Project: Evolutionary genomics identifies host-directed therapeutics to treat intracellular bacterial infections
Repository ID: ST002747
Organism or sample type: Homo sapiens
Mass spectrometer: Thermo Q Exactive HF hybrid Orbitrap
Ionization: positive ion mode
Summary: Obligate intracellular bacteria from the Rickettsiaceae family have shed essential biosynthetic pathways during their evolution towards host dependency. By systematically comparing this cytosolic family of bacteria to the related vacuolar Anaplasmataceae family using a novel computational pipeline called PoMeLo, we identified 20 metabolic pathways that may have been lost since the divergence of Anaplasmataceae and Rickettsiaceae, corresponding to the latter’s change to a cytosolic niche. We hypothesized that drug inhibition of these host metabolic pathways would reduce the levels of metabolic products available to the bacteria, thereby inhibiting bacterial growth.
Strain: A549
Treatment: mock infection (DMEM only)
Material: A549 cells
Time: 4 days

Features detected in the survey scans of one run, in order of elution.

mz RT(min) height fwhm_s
620.5979 7.50 2.7e6 6
808.6222 7.50 2.1e6 6
1573.3000 7.51 2.2e6 4
902.7301 7.51 2.2e6 6
1235.0397 7.51 1.2e6 5
1258.5368 7.51 9.9e5 1
838.6356 7.51 9.8e5 4
852.6468 7.51 8.4e5 4
900.6674 7.51 2.1e6 7
784.6227 7.52 9.2e6 9
873.7540 7.52 4.8e6 6
815.2587 7.52 2.5e6 2
816.2607 7.52 1.2e6 2
1246.0349 7.52 1.1e6 6
1210.8255 7.52 9.3e5 13
301.7921 7.53 3.6e6 2
974.7505 7.53 3.3e6 6
809.6286 7.53 1.0e6 6
853.6537 7.54 2.7e6 6
1245.0273 7.54 1.2e6 4
818.6641 7.54 8.5e6 6
875.6578 7.54 6.4e6 6
847.6902 7.54 2.7e6 8
874.7541 7.54 2.5e6 6
822.2457 7.54 1.4e6 3
815.3262 7.54 1.4e6 3
809.2336 7.54 1.2e6 4
1234.0405 7.54 8.5e5 4
690.6036 7.55 9.6e6 7
1484.2361 7.55 5.6e6 4
301.7975 7.55 2.8e6 3
929.7523 7.55 2.3e6 4
814.3594 7.55 2.2e6 6
814.6718 7.55 2.2e6 8
872.7510 7.55 8.6e5 4
363.2897 7.56 2.5e6 5
816.0744 7.56 1.1e6 4
902.8079 7.56 9.3e5 4
817.0258 7.56 3.3e6 2
301.7874 7.56 2.6e6 5
876.6565 7.56 2.1e6 10
660.6310 7.56 1.2e6 6
954.7647 7.56 9.9e5 3
820.7148 7.56 8.3e5 6
341.3051 7.57 9.4e6 6
854.7018 7.57 6.8e6 20
760.6211 7.57 5.4e6 8
647.5612 7.57 4.4e6 5
928.7488 7.57 3.6e6 5
1316.0975 7.57 1.2e6 4
424.3637 7.57 1.1e6 25
1540.2357 7.57 9.7e5 3
904.7144 7.57 9.1e5 5
892.6769 7.58 5.6e6 4
685.5182 7.58 4.0e6 3
786.6368 7.58 3.0e6 9
918.6920 7.58 1.6e6 4
1224.0701 7.58 1.9e6 3
748.6836 7.58 1.6e6 5
853.6898 7.58 9.7e5 3
289.2529 7.58 8.4e5 6
271.2424 7.58 7.6e5 4
692.6165 7.59 2.9e6 6
879.7056 7.59 1.3e6 6
946.7261 7.59 1.2e6 6
1250.0865 7.59 1.1e6 3
695.5591 7.59 9.8e5 6
920.7115 7.60 8.5e6 6
646.6135 7.60 6.1e6 5
1132.0452 7.60 3.5e6 4
634.6144 7.60 2.9e6 5
899.7212 7.60 2.0e6 7
313.2738 7.61 8.3e6 5
537.5233 7.61 8.0e6 3
548.5044 7.61 5.4e6 5
572.5618 7.61 2.7e6 3
1153.1055 7.61 2.6e6 3
790.6686 7.61 1.8e6 6
1127.0897 7.61 1.6e6 3
766.6567 7.61 1.3e6 5
652.5879 7.61 1.1e6 4
619.5055 7.61 8.0e5 4
563.5404 7.61 1.0e7 5
716.6189 7.61 1.8e6 7
878.7010 7.61 1.7e6 6
686.6069 7.61 1.6e6 4
341.2437 7.61 8.6e5 50
1158.0609 7.62 6.5e6 4
929.8137 7.62 1.5e6 5
264.2687 7.62 1.4e6 5
236.1679 7.62 9.2e5 8
881.7209 7.62 8.3e5 14
742.6354 7.63 1.2e6 5
791.6724 7.63 9.4e5 5
867.7341 7.63 7.8e5 5
851.6783 7.64 9.7e6 6
648.6294 7.64 8.3e6 5
666.6389 7.64 5.5e6 5
852.6458 7.64 1.9e6 6
836.6926 7.64 1.5e6 6
